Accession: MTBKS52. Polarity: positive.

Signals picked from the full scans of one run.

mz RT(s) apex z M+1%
643.858 43 7.8e1 - -
700.785 43 6.5e1 - -
269.951 43 6.0e1 - -
140.961 44 2.8e2 - -
112.968 44 1.1e2 - -
320.864 45 5.7e2 - -
610.712 46 1.6e2 - -
846.627 46 1.0e2 - -
678.699 46 9.7e1 - -
512.771 46 6.8e1 - -
1182.452 46 6.3e1 - -
1184.447 46 6.3e1 - -
274.872 47 4.8e2 - -
442.792 47 3.9e2 - -
460.768 47 3.6e2 - -
190.912 47 2.0e2 - -
694.674 47 1.9e2 - -
444.791 47 1.6e2 - -
510.776 47 1.5e2 - -
358.834 47 1.4e2 - -
862.595 47 1.4e2 - -
546.728 47 1.3e2 - -
1032.511 47 1.3e2 - -
946.554 47 1.3e2 - -
948.549 47 1.2e2 - -
696.670 47 1.1e2 - -
1030.522 47 1.1e2 - -
1114.469 47 8.3e1 - -
594.743 47 7.3e1 - -
1082.508 47 6.5e1 - -
914.581 47 5.8e1 - -
542.723 47 1.1e3 1 8
458.764 47 9.2e2 - -
374.807 47 1.9e2 - -
780.631 47 1.3e2 - -
864.592 47 1.2e2 - -
794.610 47 1.2e2 - -
878.569 47 1.2e2 - -
612.708 47 1.1e2 - -
1098.489 47 6.5e1 - -
1286.386 47 6.3e1 - -
290.842 48 3.0e3 - -
206.878 48 1.7e3 - -
122.921 48 1.1e3 - -
292.845 48 1.0e3 - -
208.884 48 5.3e2 - -
528.749 48 2.7e2 - -
124.923 48 2.3e2 - -
294.846 48 1.5e2 - -
548.690 48 1.1e2 - -
296.807 48 9.3e1 - -
207.891 48 8.6e1 - -
1088.486 48 5.9e1 - -
1160.422 48 5.9e1 - -
448.753 48 8.7e1 - -
212.848 49 3.1e2 - -
185.032 49 5.6e2 - -
175.118 49 2.0e2 - -
174.893 50 1.6e2 - -
305.133 50 1.1e2 - -
130.046 51 4.5e2 - -
186.017 51 9.9e1 - -
148.057 51 5.6e2 - -
102.054 51 1.1e2 - -
104.069 51 1.0e2 - -
147.075 52 2.5e2 - -
219.025 52 1.4e2 - -
455.113 54 4.3e2 1 16
263.014 55 4.9e2 1 10
293.062 55 4.6e2 - -
116.068 55 3.3e2 - -
503.207 56 6.0e1 - -
543.126 56 8.9e2 1 17
383.077 56 5.0e2 1 17
365.102 56 4.9e2 1 15
335.061 56 3.9e2 - -
127.038 56 3.1e2 - -
685.233 56 1.3e2 - -
489.188 56 1.0e2 - -
1407.410 56 9.2e1 - -
541.131 56 7.4e1 - -
271.079 56 5.8e1 - -
276.116 57 3.8e2 - -
723.188 57 3.1e2 1 27
343.120 57 2.9e2 - -
145.049 57 1.8e2 - -
738.139 57 1.5e2 - -
1065.301 57 1.4e2 - -
163.060 57 9.5e1 - -
783.205 57 7.9e1 - -
476.155 57 7.6e1 - -
348.066 57 7.4e2 1 14
707.207 57 1.1e2 - -
514.123 57 9.3e1 - -
576.092 57 8.8e1 1 39
558.079 57 7.6e1 - -
289.089 57 6.8e1 - -
696.214 57 6.2e1 - -
396.032 58 8.0e1 - -
516.996 60 8.1e1 - -
118.085 61 1.0e2 - -
104.107 63 9.8e1 - -
277.969 66 8.6e1 - -
118.084 77 1.2e2 - -
118.086 77 1.4e2 - -
349.070 78 1.5e2 - -
150.058 85 1.2e2 - -
133.033 86 7.9e1 - -
242.990 88 1.8e2 - -
143.033 88 6.5e1 - -
169.011 89 2.5e2 1 11
242.987 89 1.4e2 - -
113.023 89 7.6e1 - -
125.023 89 7.5e1 - -
227.018 89 7.0e1 - -
405.981 89 6.6e1 - -
141.018 89 6.3e1 - -
337.086 89 2.4e2 1 20
322.083 89 8.3e1 2 32
449.968 89 6.8e1 - -
393.980 90 3.2e2 1 14
437.969 90 2.5e2 - -
438.975 90 2.4e2 - -
409.018 90 1.0e2 - -
440.977 90 7.7e1 - -
129.016 90 2.5e2 - -
139.001 90 2.3e2 - -
157.012 90 8.1e1 - -
111.008 90 7.6e1 - -
215.018 90 6.7e1 - -
165.053 102 2.1e2 - -
123.043 104 2.3e2 - -
322.085 106 8.4e1 - -
322.083 109 2.2e2 2 31
643.165 109 6.8e1 - -
332.132 110 1.8e2 - -
113.034 111 9.5e1 - -
182.077 113 5.8e2 - -
165.052 113 4.5e2 - -
307.076 113 4.1e2 2 30
613.151 113 3.7e2 1 28
136.075 113 2.3e2 - -
484.116 113 1.5e2 - -
355.074 113 8.4e1 - -
123.044 113 8.3e1 - -
183.086 113 7.7e1 - -
666.058 113 6.3e1 - -
407.994 114 1.1e2 - -
308.083 114 9.8e1 - -
289.973 114 7.7e1 - -
130.049 114 6.1e1 - -
101.023 114 1.8e2 - -
346.059 114 8.1e1 - -
170.043 116 9.0e1 - -
132.099 118 3.3e2 - -
348.068 118 2.1e2 - -
136.061 119 2.6e2 - -
269.108 120 2.5e2 - -
133.105 123 7.1e1 - -
132.098 123 5.0e2 - -
152.057 123 9.2e1 - -
229.155 131 8.1e1 - -
538.127 139 7.9e1 - -
158.962 144 8.2e1 - -
166.079 154 7.2e2 - -
120.075 154 5.9e2 - -
167.091 154 1.3e2 - -
121.083 154 9.2e1 - -
384.114 159 1.1e2 - -
219.132 164 9.2e1 - -
219.049 167 9.7e1 - -
219.054 172 9.5e1 - -
501.119 184 9.6e1 1 20
235.142 187 9.9e1 - -
448.189 189 3.6e2 1 28
205.097 193 2.1e2 1 18
189.073 193 1.1e2 - -
188.068 193 4.3e2 - -
561.244 197 6.5e1 - -
611.157 212 7.3e1 - -
581.138 217 3.8e3 1 30
563.133 217 8.9e1 - -
177.053 220 7.2e1 - -
158.962 226 9.5e1 - -
595.152 228 9.9e1 - -
634.059 228 6.1e1 - -
582.146 228 2.8e3 1 24
580.135 228 2.3e2 - -
1161.286 228 2.0e2 1 63
563.135 228 2.0e2 1 30
613.134 228 1.8e2 1 32
1741.428 228 1.4e2 1 84
597.141 228 6.7e1 - -
607.598 228 6.2e1 - -
579.130 229 1.4e2 - -
1214.200 229 1.0e2 1 98
584.142 232 8.1e1 - -
581.138 232 4.2e3 - -
245.184 232 8.4e1 - -
1161.276 232 6.9e1 - -
565.143 234 3.1e3 1 30
547.141 234 1.1e2 - -
1221.304 236 1.0e2 1 68
633.135 236 6.0e1 - -
612.158 236 2.6e3 1 25
449.104 236 2.7e2 1 21
610.148 236 2.1e2 - -
664.067 236 1.8e2 - -
643.143 236 1.5e2 1 30
1274.208 236 1.0e2 - -
609.139 236 1.0e2 - -
595.160 240 1.2e2 1 29
245.184 243 5.9e1 - -
547.139 244 3.0e2 1 27
1183.204 244 9.9e1 - -
618.057 244 9.3e1 - -
592.107 244 7.8e1 - -
566.150 245 2.9e3 1 24
1129.287 245 1.5e2 - -
587.128 245 6.3e1 - -
956.119 246 6.8e1 - -
340.072 246 4.8e2 1 23
731.049 246 8.8e1 - -
437.988 247 1.0e2 - -
434.019 247 7.3e1 - -
449.098 248 1.8e3 - -
451.117 248 1.2e2 - -
450.107 248 4.7e2 - -
565.142 250 4.1e3 1 32
547.140 251 1.5e2 1 38
596.164 253 3.6e2 - -
236.181 256 2.9e2 - -
596.161 258 2.2e3 1 27
433.112 258 2.7e2 1 25
648.070 258 1.9e2 - -
649.080 258 1.6e2 - -
1243.215 258 1.0e2 - -
433.106 258 2.5e2 1 26
480.218 261 3.3e2 - -
757.188 264 3.3e3 1 35
565.149 264 1.2e2 1 41
787.200 265 4.3e3 1 34
482.235 265 2.8e2 1 28
463.125 265 1.5e2 1 29
626.172 266 2.4e3 1 25
679.089 266 1.2e2 - -
840.107 266 5.9e1 1 78
678.084 266 1.5e2 - -
535.141 267 2.6e2 1 28
480.221 268 2.9e2 - -
482.234 270 1.7e2 - -
653.129 272 9.5e1 - -
683.139 272 7.8e2 1 30
715.134 272 7.0e1 - -
595.160 273 1.9e2 - -
433.111 274 2.8e2 - -
581.140 278 1.2e2 - -
113.965 278 6.5e1 - -
503.186 280 3.7e2 1 30
339.070 280 2.6e2 - -
593.146 280 9.1e1 - -
358.134 280 7.0e1 - -
311.128 280 1.3e2 - -
757.189 281 2.1e2 1 36
331.153 282 7.6e1 - -
463.119 284 2.6e2 1 29
449.098 285 1.4e3 - -
450.109 285 3.6e2 1 27
287.055 285 8.7e1 - -
448.095 285 6.8e1 - -
339.073 286 1.1e2 1 19
479.114 287 1.8e2 - -
321.061 287 1.0e2 - -
158.962 290 1.0e2 - -
801.210 291 6.9e3 1 34
855.137 291 7.4e1 - -
147.044 292 7.5e1 - -
741.194 292 2.0e3 1 40
493.130 292 2.6e2 1 29
331.078 293 2.6e2 - -
177.054 293 6.1e1 - -
793.186 293 5.9e1 - -
771.199 293 7.5e3 1 31
825.124 293 9.3e1 1 41
655.184 295 1.8e2 - -
515.149 297 1.7e2 1 30
639.185 302 1.2e3 1 31
609.175 304 3.4e2 1 27
577.150 306 3.2e2 1 29
625.173 307 2.1e2 1 30
130.968 307 5.9e1 1 5
742.194 308 9.9e1 - -
595.159 309 1.2e2 1 32
787.202 309 7.3e1 - -
801.206 309 1.1e2 1 53
771.204 311 3.1e2 1 42
158.961 311 9.9e1 - -
433.110 313 1.6e2 - -
353.085 315 1.9e2 - -
859.181 316 4.4e2 1 39
588.076 318 8.4e1 - -
493.112 318 4.4e3 - -
985.250 318 1.4e3 1 45
495.138 318 4.1e2 1 20
1038.168 318 1.0e2 1 100
494.126 319 1.6e3 - -
492.128 319 1.5e2 - -
331.080 319 1.2e2 - -
988.266 319 6.2e1 - -
955.239 320 1.2e2 - -
214.181 320 6.1e1 - -
463.115 320 1.2e3 - -
464.124 320 3.2e2 - -
845.196 321 7.3e1 1 57
507.110 321 5.9e1 - -
493.132 331 2.5e2 - -
831.223 331 1.7e2 1 43
719.213 332 5.1e2 1 34
128.954 332 5.9e1 - -
689.201 333 5.2e2 - -
515.150 333 1.6e2 - -
754.256 333 6.9e1 1 41
801.215 334 9.8e1 1 51
719.216 339 7.0e1 - -
801.214 340 1.6e2 1 44
158.962 340 1.2e2 - -
689.200 344 5.2e2 1 34
130.966 344 6.7e1 - -
771.207 345 1.0e2 1 36
579.124 349 6.8e1 - -
557.162 351 1.6e2 - -
113.965 352 7.1e1 - -
699.186 363 8.8e1 - -
689.204 368 9.9e1 1 42
287.055 378 7.6e1 - -
761.219 385 7.9e2 1 38
557.161 385 3.8e2 1 26
796.258 385 1.6e2 1 44
801.215 385 9.4e1 - -
873.169 385 7.5e1 - -
558.159 385 1.1e2 - -
801.207 385 7.1e1 - -
130.968 395 6.0e1 - -
130.967 397 6.4e1 - -
128.953 409 5.9e1 - -
158.962 418 1.3e2 - -
331.078 426 5.6e2 1 21
527.149 427 1.9e2 1 36
293.211 429 3.2e2 1 22
276.207 429 1.3e2 - -
713.359 429 7.9e1 1 43
275.198 430 4.6e2 - -
351.213 430 2.1e2 1 25
710.365 430 2.1e2 1 68
195.137 430 1.3e2 1 24
710.359 430 2.3e2 1 65
364.134 430 1.6e2 1 30
266.062 431 7.4e1 - -
113.966 435 6.6e1 - -
128.951 436 7.6e1 - -
113.964 438 6.9e1 - -
527.149 439 1.2e2 1 39
186.958 441 6.2e1 - -
128.954 447 6.2e1 - -
130.969 453 5.9e1 - -
295.227 455 2.9e2 - -
277.215 455 2.0e2 1 27
353.229 455 1.7e2 - -
714.391 456 2.3e2 1 72
195.137 456 2.0e2 1 17
385.166 456 8.1e1 - -
149.131 456 7.9e1 1 15
717.404 456 7.7e1 - -
266.061 456 1.0e2 - -
307.086 457 8.7e1 - -
161.132 462 2.0e2 - -
483.233 462 6.7e1 - -
179.141 462 2.5e2 - -
482.230 462 1.2e2 - -
197.154 462 7.6e1 - -
279.091 463 8.7e1 - -
238.066 464 9.1e1 - -
130.970 470 5.9e1 - -
549.301 478 6.7e1 1 33
128.952 479 5.8e1 1 7
158.962 483 1.3e2 1 9
130.967 492 6.4e1 - -
113.965 496 6.9e1 - -
113.967 506 6.7e1 - -
130.968 509 5.9e1 - -
141.960 514 5.7e1 - -
158.962 526 1.2e2 - -
141.961 535 5.8e1 - -
409.159 545 9.4e1 - -
387.176 545 6.5e2 1 25
432.235 545 2.3e2 1 31
404.208 546 6.8e1 - -
105.070 547 8.8e1 - -
418.219 547 1.3e2 - -
121.066 548 5.9e1 - -
